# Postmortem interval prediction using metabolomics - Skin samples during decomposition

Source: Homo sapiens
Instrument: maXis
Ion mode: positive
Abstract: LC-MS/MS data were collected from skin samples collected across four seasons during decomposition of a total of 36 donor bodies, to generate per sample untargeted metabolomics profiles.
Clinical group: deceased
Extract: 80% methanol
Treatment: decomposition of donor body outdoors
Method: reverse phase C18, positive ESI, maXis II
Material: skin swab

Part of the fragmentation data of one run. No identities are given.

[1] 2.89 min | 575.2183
peak_mz: 365.134, 575.211, 337.104, 261.105, 366.137, 338.104, 267.151, 561.314, 339.115, 259.076, 291.099, 371.138, 243.125, 149.057
Relative: 100.0, 72.6, 56.2, 42.8, 31.4, 15.5, 13.0, 11.2, 10.5, 8.8, 8.3, 8.2, 8.1, 7.6

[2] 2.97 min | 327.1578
peak_mz: 137.057, 327.154, 163.081, 325.186, 301.120, 175.070, 133.059, 325.142, 139.079, 141.085, 185.082, 226.124, 277.113, 184.076
Relative: 100.0, 85.1, 82.0, 75.6, 54.3, 51.3, 39.7, 37.6, 35.5, 35.0, 34.6, 33.8, 32.1, 31.6

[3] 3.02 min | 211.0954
peak_mz: 149.060, 211.093, 105.030, 150.059, 134.105, 181.040, 113.057, 150.135, 167.070, 165.920, 148.992, 193.107, 122.102, 175.104
Relative: 100.0, 56.1, 28.1, 11.9, 9.0, 7.8, 7.5, 7.0, 6.5, 6.4, 6.1, 6.0, 5.4, 5.3

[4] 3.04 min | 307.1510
peak_mz: 307.147, 289.139, 145.053, 273.140, 239.017, 229.043, 305.079, 217.113, 183.123, 195.090, 197.015, 305.142, 288.207, 185.037
Relative: 100.0, 8.5, 7.8, 5.7, 5.6, 5.2, 5.1, 4.8, 4.5, 4.5, 4.5, 4.5, 4.4, 4.4

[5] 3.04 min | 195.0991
peak_mz: 195.097, 116.000, 135.083, 109.027, 159.118, 133.098, 149.085, 91.055, 151.108, 107.074, 177.122
Relative: 100.0, 10.8, 10.7, 8.5, 8.4, 6.0, 5.9, 5.8, 5.8, 5.5, 4.9

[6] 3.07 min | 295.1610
peak_mz: 295.161, 139.048, 95.088, 293.137, 140.052, 267.055, 91.055, 121.041, 277.154, 267.128, 241.123, 107.078, 277.220, 163.075
Relative: 100.0, 19.8, 6.6, 6.2, 5.5, 5.4, 5.2, 4.1, 3.6, 3.4, 3.3, 3.2, 3.1, 3.0

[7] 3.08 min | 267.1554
peak_mz: 267.154, 265.142, 209.111, 121.101, 249.143, 207.133, 263.072, 227.065, 245.072, 109.099, 215.098, 245.017, 263.093, 191.109
Relative: 100.0, 23.6, 12.7, 8.9, 8.8, 7.2, 5.5, 5.2, 4.7, 4.5, 4.4, 4.4, 4.1, 4.1

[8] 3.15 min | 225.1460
peak_mz: 225.145, 207.135, 208.143, 207.095, 137.094, 109.105, 145.068, 111.041, 209.148, 151.107, 133.100, 125.097, 219.083, 119.078
Relative: 100.0, 66.5, 17.5, 15.6, 12.9, 11.2, 7.9, 7.7, 7.5, 7.3, 6.5, 6.3, 6.3, 6.2

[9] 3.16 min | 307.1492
peak_mz: 307.147, 305.128, 305.091, 305.244, 157.101, 147.088, 181.095, 289.138, 252.198, 161.003, 139.047, 177.106, 139.106, 165.075
Relative: 100.0, 9.7, 8.6, 6.7, 6.2, 6.0, 5.7, 5.6, 4.7, 4.6, 4.5, 4.5, 4.4, 4.2

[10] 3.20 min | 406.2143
peak_mz: 406.220, 233.063, 304.066, 357.236, 231.100, 404.215, 197.052, 395.221, 198.092, 273.090, 309.149, 243.125, 271.173, 373.209
Relative: 100.0, 79.4, 76.6, 70.1, 69.1, 68.2, 64.5, 64.5, 62.6, 58.0, 56.1, 53.3, 53.3, 53.3

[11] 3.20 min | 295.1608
peak_mz: 279.132, 237.094, 233.101, 165.068, 277.206, 277.148, 199.053, 99.078, 293.155, 249.226, 183.086, 261.186, 293.172, 241.167
Relative: 100.0, 47.3, 42.0, 28.5, 26.1, 24.5, 22.3, 21.0, 20.7, 20.5, 19.9, 19.9, 19.4, 19.2

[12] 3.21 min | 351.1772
peak_mz: 351.173, 349.158, 349.196, 349.119, 305.121, 141.091, 189.085, 161.062, 317.060, 224.134, 333.181, 243.146, 176.097, 293.132
Relative: 100.0, 16.7, 15.0, 7.9, 7.2, 6.9, 6.6, 5.8, 5.6, 5.5, 5.5, 5.2, 5.1, 4.8

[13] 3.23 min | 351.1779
peak_mz: 351.176, 349.167, 223.121, 159.064, 207.056, 333.138, 99.045, 287.209, 195.108, 99.024, 235.127, 345.077, 189.048, 236.111
Relative: 100.0, 28.4, 10.5, 9.9, 8.4, 7.6, 7.2, 7.2, 7.1, 6.6, 6.6, 6.4, 6.2, 6.2

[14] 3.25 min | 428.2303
peak_mz: 428.227, 233.084, 262.096, 393.212, 177.115, 133.076, 323.150, 425.675, 373.816, 273.046, 381.122, 223.110, 105.004, 217.075
Relative: 100.0, 68.8, 22.9, 22.7, 22.2, 20.0, 19.8, 18.0, 17.5, 16.6, 16.2, 15.5, 15.1, 14.6

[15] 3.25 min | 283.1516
peak_mz: 283.151, 105.036, 265.251, 281.136, 215.015, 149.009, 93.070, 281.176, 225.066, 209.097, 181.142, 171.132, 182.130, 237.133
Relative: 100.0, 14.3, 14.0, 11.2, 10.8, 10.2, 9.8, 9.8, 8.9, 8.8, 8.5, 8.3, 8.3, 8.3

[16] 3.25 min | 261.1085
peak_mz: 261.105, 243.124, 243.154, 225.145, 226.122, 245.137, 131.956, 187.106, 205.062, 179.144, 105.036, 249.076, 97.065, 225.114
Relative: 100.0, 42.2, 23.2, 19.4, 13.9, 13.9, 13.7, 12.9, 12.7, 11.2, 10.3, 10.1, 8.0, 8.0

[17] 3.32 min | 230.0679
peak_mz: 105.036, 197.015, 215.021, 150.062, 149.056, 213.147, 106.031, 212.099, 101.056, 163.035, 193.156, 171.142, 99.043, 171.092
Relative: 100.0, 87.3, 83.7, 82.7, 74.5, 49.5, 49.0, 41.3, 40.8, 40.8, 40.3, 37.3, 36.7, 35.7

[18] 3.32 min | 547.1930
peak_mz: 337.103, 338.108, 233.078, 335.176, 339.120, 337.198, 338.046, 234.076, 338.198, 337.159
Relative: 100.0, 16.5, 12.8, 2.3, 2.0, 2.0, 1.7, 1.5, 1.2, 1.1

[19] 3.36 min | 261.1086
peak_mz: 261.106, 225.145, 243.157, 259.126, 139.113, 121.067, 169.120, 165.052, 105.027, 215.026, 111.072, 259.154, 181.121, 187.146
Relative: 100.0, 17.3, 9.4, 9.0, 8.9, 8.3, 7.3, 7.1, 6.8, 6.7, 6.4, 6.4, 6.2, 6.2

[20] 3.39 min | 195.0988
peak_mz: 195.095, 176.102, 152.949, 161.062
Relative: 100.0, 18.1, 12.3, 11.4

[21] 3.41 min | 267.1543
peak_mz: 267.154, 249.123, 249.148, 190.096, 120.071, 250.090, 105.034, 233.158, 242.984, 263.083, 137.089, 80.948, 169.117, 261.053
Relative: 100.0, 8.3, 6.9, 6.6, 6.2, 5.7, 4.7, 4.7, 4.6, 4.6, 4.5, 4.4, 4.3, 4.3

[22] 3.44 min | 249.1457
peak_mz: 249.142, 129.053, 247.051, 160.991, 229.994, 160.969, 191.094, 230.090, 245.045, 153.092, 209.079, 233.103, 168.109, 191.139
Relative: 100.0, 30.1, 10.0, 9.4, 7.7, 7.4, 7.4, 6.9, 6.7, 6.5, 6.4, 5.9, 5.8, 5.5

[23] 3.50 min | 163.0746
peak_mz: 163.071, 105.035, 89.055, 106.040, 100.995, 91.057, 136.074
Relative: 100.0, 13.7, 11.6, 10.2, 9.8, 8.0, 4.1

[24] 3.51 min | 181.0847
peak_mz: 181.084, 123.044, 105.029, 163.072, 163.136, 141.966, 107.076, 159.974, 169.996, 79.056, 135.074, 152.987, 164.103, 91.052
Relative: 100.0, 74.4, 65.3, 22.7, 16.6, 11.3, 10.5, 9.7, 9.0, 8.4, 8.0, 7.8, 7.8, 7.6

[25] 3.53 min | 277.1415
peak_mz: 235.084, 105.032, 211.043, 182.081, 163.070, 235.133, 223.091, 198.955, 163.112, 123.122, 221.069, 251.127, 195.091, 237.100
Relative: 100.0, 94.9, 67.0, 63.9, 60.8, 58.7, 55.7, 50.5, 49.5, 43.3, 41.2, 39.2, 37.1, 35.0

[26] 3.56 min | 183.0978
peak_mz: 183.099, 159.963, 111.119, 166.098, 95.089, 93.072, 123.084, 167.110, 160.975, 141.947, 165.128, 97.972, 121.087, 167.149
Relative: 100.0, 20.6, 16.2, 11.6, 11.2, 10.6, 10.2, 10.1, 9.6, 8.9, 8.4, 8.1, 8.1, 8.1

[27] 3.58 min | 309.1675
peak_mz: 309.165, 307.188, 165.126, 292.224, 267.105, 215.145, 291.193, 307.152, 131.083, 175.138, 107.049, 123.082, 162.065, 275.209
Relative: 100.0, 16.9, 15.1, 15.1, 14.7, 14.1, 13.6, 12.3, 12.1, 12.1, 11.7, 11.7, 11.4, 11.4

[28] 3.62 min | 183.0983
peak_mz: 183.100, 165.126, 159.957, 177.980, 80.093
Relative: 100.0, 20.5, 17.9, 12.1, 5.2

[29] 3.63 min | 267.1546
peak_mz: 267.154, 249.139, 163.109, 183.138, 243.004, 147.084, 265.133, 223.135, 179.117, 233.110, 233.156, 96.042, 99.029, 251.105
Relative: 100.0, 9.7, 7.1, 6.3, 6.1, 5.9, 5.6, 5.1, 5.0, 5.0, 5.0, 4.9, 4.6, 4.1

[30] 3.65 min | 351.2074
peak_mz: 349.167, 349.197, 245.114, 349.108, 147.081, 246.116, 167.066, 211.103, 97.068, 233.077, 151.101, 165.094, 235.101, 320.124
Relative: 100.0, 56.4, 27.8, 25.1, 21.4, 20.3, 19.8, 18.7, 16.3, 15.2, 15.0, 14.7, 14.2, 14.2

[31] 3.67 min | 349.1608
peak_mz: 125.093, 105.029, 347.194, 157.130, 195.103, 239.159, 287.109, 285.075, 135.112, 181.075, 215.124, 319.118, 133.070, 269.087
Relative: 100.0, 71.4, 69.5, 67.6, 67.6, 61.9, 57.1, 55.2, 54.3, 54.3, 54.3, 53.3, 51.4, 51.4

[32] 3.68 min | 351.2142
peak_mz: 349.185, 301.079, 213.121, 133.086, 151.099, 292.173, 333.261, 175.101, 314.148, 349.104, 151.037, 123.046, 152.117, 349.037
Relative: 100.0, 24.9, 22.7, 21.7, 21.4, 20.1, 20.1, 19.8, 19.8, 19.5, 18.9, 18.5, 18.5, 18.2

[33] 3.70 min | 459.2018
peak_mz: 233.074, 249.107, 249.149, 234.084, 247.089, 89.056, 251.119, 177.114, 200.087, 157.103, 304.135, 185.114, 197.127, 230.080
Relative: 100.0, 66.7, 39.6, 22.4, 19.8, 19.4, 18.1, 16.9, 16.0, 15.1, 15.1, 14.7, 14.5, 14.5

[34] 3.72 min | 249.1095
peak_mz: 165.046, 247.082, 95.053, 125.096, 185.070, 198.008, 246.093, 197.019, 160.987
Relative: 100.0, 95.3, 77.8, 73.0, 73.0, 60.3, 60.3, 49.2, 44.5

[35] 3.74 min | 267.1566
peak_mz: 267.156, 135.082, 199.041, 180.183, 215.127, 209.150, 231.130, 206.089, 205.197, 189.116, 207.071, 209.102, 247.093, 249.141
Relative: 100.0, 18.3, 16.9, 11.6, 11.6, 9.9, 9.9, 9.7, 9.4, 9.2, 8.9, 8.7, 8.5, 8.5

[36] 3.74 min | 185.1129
peak_mz: 185.115, 181.131, 167.105, 145.107, 163.117, 139.068, 180.993, 81.069, 125.059, 181.110, 93.032, 166.119, 85.028, 107.090
Relative: 100.0, 42.0, 37.7, 35.1, 28.9, 28.5, 25.6, 21.3, 17.7, 16.4, 14.8, 14.1, 13.8, 13.1

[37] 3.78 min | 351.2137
peak_mz: 351.210, 349.197, 349.157, 211.128, 333.200, 333.137, 219.776, 317.221, 153.089, 327.007, 288.084, 109.066, 349.280, 253.105
Relative: 100.0, 11.0, 6.1, 4.8, 3.3, 2.3, 2.3, 2.1, 2.1, 2.1, 2.0, 1.9, 1.7, 1.6

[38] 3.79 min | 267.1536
peak_mz: 267.154, 263.064, 166.114, 243.087, 121.065, 102.065, 217.066, 151.100, 183.109, 223.137, 162.101, 153.058, 171.113, 225.113
Relative: 100.0, 10.3, 7.3, 6.5, 6.1, 5.8, 5.5, 5.4, 5.3, 5.1, 4.8, 4.7, 4.7, 4.6

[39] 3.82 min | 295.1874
peak_mz: 209.119, 277.212, 293.170, 295.184, 181.119, 225.175, 210.125, 139.108, 251.232, 259.164, 215.030, 125.102, 267.062, 93.069
Relative: 100.0, 75.6, 64.4, 60.9, 40.4, 34.4, 33.5, 32.6, 32.6, 31.7, 30.4, 29.6, 29.1, 27.8

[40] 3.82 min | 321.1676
peak_mz: 321.166, 319.138, 319.190, 221.115, 285.177, 319.225, 162.103, 255.064, 235.237, 239.129, 279.195, 237.073, 257.076, 301.161
Relative: 100.0, 41.7, 39.8, 31.1, 24.2, 20.8, 19.7, 19.3, 18.9, 18.9, 18.6, 17.0, 16.3, 15.9

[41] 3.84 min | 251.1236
peak_mz: 85.051, 232.137, 121.107, 133.072, 189.145, 208.101, 194.116, 187.154, 230.976, 235.134, 247.074, 228.123, 204.960, 107.085
Relative: 100.0, 79.8, 78.4, 73.0, 73.0, 73.0, 68.9, 63.5, 58.1, 56.8, 48.7, 44.6, 40.5, 33.8

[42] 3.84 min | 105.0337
peak_mz: 105.033
Relative: 100.0

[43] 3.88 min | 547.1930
peak_mz: 337.104, 233.076, 338.111, 335.170, 339.102, 233.039, 337.186, 337.017, 317.151, 336.965, 127.042, 234.078, 335.093, 514.261
Relative: 100.0, 18.9, 18.0, 7.3, 6.7, 3.4, 2.7, 2.7, 2.4, 2.4, 2.2, 2.1, 2.1, 2.1

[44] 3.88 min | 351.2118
peak_mz: 351.210, 349.184, 317.142, 237.124, 333.134, 233.082, 263.144, 333.189, 235.095, 154.072, 332.170, 160.992, 198.111, 167.098
Relative: 100.0, 17.9, 9.6, 8.1, 6.6, 6.2, 6.2, 5.9, 5.6, 5.4, 5.4, 5.3, 5.3, 5.1

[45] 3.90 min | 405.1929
peak_mz: 233.069, 149.062, 227.130, 171.098, 269.141, 105.071, 387.215, 315.131, 125.059, 261.107, 218.142, 217.110, 217.147, 403.263
Relative: 100.0, 74.8, 74.8, 73.4, 58.7, 56.6, 56.6, 49.0, 47.6, 47.6, 46.9, 46.2, 46.2, 44.8

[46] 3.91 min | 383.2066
peak_mz: 259.131, 303.141, 381.178, 260.146, 219.176, 366.160, 181.075, 277.137, 381.133, 253.116, 367.221, 381.229, 183.085, 209.050
Relative: 100.0, 31.8, 30.6, 22.6, 22.4, 21.5, 20.3, 20.0, 19.1, 18.5, 17.7, 17.7, 15.9, 15.9

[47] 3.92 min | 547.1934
peak_mz: 337.104, 338.108, 233.084, 234.076, 338.044, 337.005, 189.112, 345.230, 319.134, 336.942, 339.097, 485.254, 99.065, 433.143
Relative: 100.0, 22.4, 14.5, 3.4, 3.3, 2.5, 2.3, 2.0, 1.8, 1.7, 1.6, 1.5, 1.5, 1.4

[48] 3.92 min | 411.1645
peak_mz: 411.159, 351.135, 409.248, 267.157, 95.051, 409.120, 340.207, 257.049, 133.097, 221.082, 271.145, 353.256, 231.097, 393.197
Relative: 100.0, 20.2, 18.4, 11.7, 10.9, 9.4, 8.8, 8.6, 8.0, 7.6, 7.5, 7.4, 6.8, 6.7

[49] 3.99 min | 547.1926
peak_mz: 337.100, 338.103, 233.077, 339.110, 545.300, 234.082, 309.194, 233.001, 234.036, 307.155, 210.116, 261.121, 191.141, 365.134
Relative: 100.0, 20.9, 16.1, 4.0, 2.7, 2.2, 2.1, 2.0, 1.8, 1.6, 1.6, 1.6, 1.6, 1.6

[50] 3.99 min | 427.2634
peak_mz: 427.261, 425.205, 425.268, 125.098, 174.109, 327.167, 393.264, 192.084, 241.177, 188.109, 267.148, 273.125, 253.104, 135.081
Relative: 100.0, 15.8, 11.0, 6.0, 5.8, 5.8, 5.8, 5.4, 5.3, 5.1, 5.0, 4.6, 4.5, 4.4

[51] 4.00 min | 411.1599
peak_mz: 411.161, 409.253, 351.140, 409.187, 393.225, 291.119, 231.096, 149.099, 201.064, 151.104, 249.134, 153.087, 167.105, 233.069
Relative: 100.0, 26.8, 22.5, 20.0, 18.1, 16.8, 16.3, 14.0, 13.1, 12.9, 11.6, 11.1, 10.6, 10.6

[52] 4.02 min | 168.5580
peak_mz: 105.034, 115.007, 148.987, 141.102, 109.101, 133.105, 123.079, 165.152, 130.979
Relative: 100.0, 12.6, 10.8, 9.8, 9.6, 8.1, 7.4, 7.4, 6.8

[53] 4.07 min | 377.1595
peak_mz: 160.987, 295.081, 178.990, 258.112, 149.053, 375.218, 183.118, 258.085, 375.166, 179.010, 215.015, 176.078, 249.085, 296.093
Relative: 100.0, 76.6, 67.8, 64.0, 54.7, 51.4, 42.5, 42.1, 42.1, 40.6, 38.8, 37.8, 37.4, 36.0

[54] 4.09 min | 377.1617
peak_mz: 258.100, 215.021, 295.084, 160.991, 105.034, 197.011, 313.098, 277.068, 178.999, 259.105, 295.055, 259.097, 296.085, 289.135
Relative: 100.0, 16.6, 15.9, 14.5, 13.5, 13.0, 11.7, 10.4, 10.1, 6.0, 5.4, 4.4, 3.9, 3.0

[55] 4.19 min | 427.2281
peak_mz: 427.224, 425.247, 425.169, 213.148, 219.040, 231.124, 389.214, 285.072, 169.127, 205.109, 207.122, 306.106, 147.072, 105.033
Relative: 100.0, 41.2, 9.7, 8.8, 7.1, 7.0, 7.0, 6.4, 6.0, 5.9, 5.8, 5.7, 5.6, 5.4

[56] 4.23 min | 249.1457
peak_mz: 249.144, 125.054, 230.155, 232.133, 92.970, 109.031, 189.070
Relative: 100.0, 9.5, 7.8, 6.8, 6.3, 4.8, 3.6

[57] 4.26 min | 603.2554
peak_mz: 365.136, 261.108, 366.139, 259.090, 262.117, 365.040, 177.113, 262.081, 363.227, 260.093, 103.075, 163.071, 338.098, 166.125
Relative: 100.0, 27.7, 27.4, 17.0, 5.4, 4.9, 4.7, 4.4, 4.0, 3.6, 3.0, 2.9, 2.8, 2.7

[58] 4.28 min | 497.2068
peak_mz: 259.092, 261.108, 260.096, 497.204, 262.109, 437.177, 175.115, 377.156, 176.109, 235.133, 479.307
Relative: 100.0, 71.4, 12.8, 11.1, 5.8, 2.9, 2.2, 2.1, 1.1, 1.1, 1.0

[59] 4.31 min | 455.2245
peak_mz: 455.219, 453.253, 259.099, 97.100, 306.025, 326.095, 150.100, 188.071, 261.106, 95.087, 245.105, 263.073, 263.095, 389.094
Relative: 100.0, 18.7, 12.6, 11.8, 11.6, 11.1, 10.5, 10.3, 9.7, 9.3, 9.3, 9.3, 9.3, 8.9

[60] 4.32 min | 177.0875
peak_mz: 177.085, 159.016
Relative: 100.0, 12.3
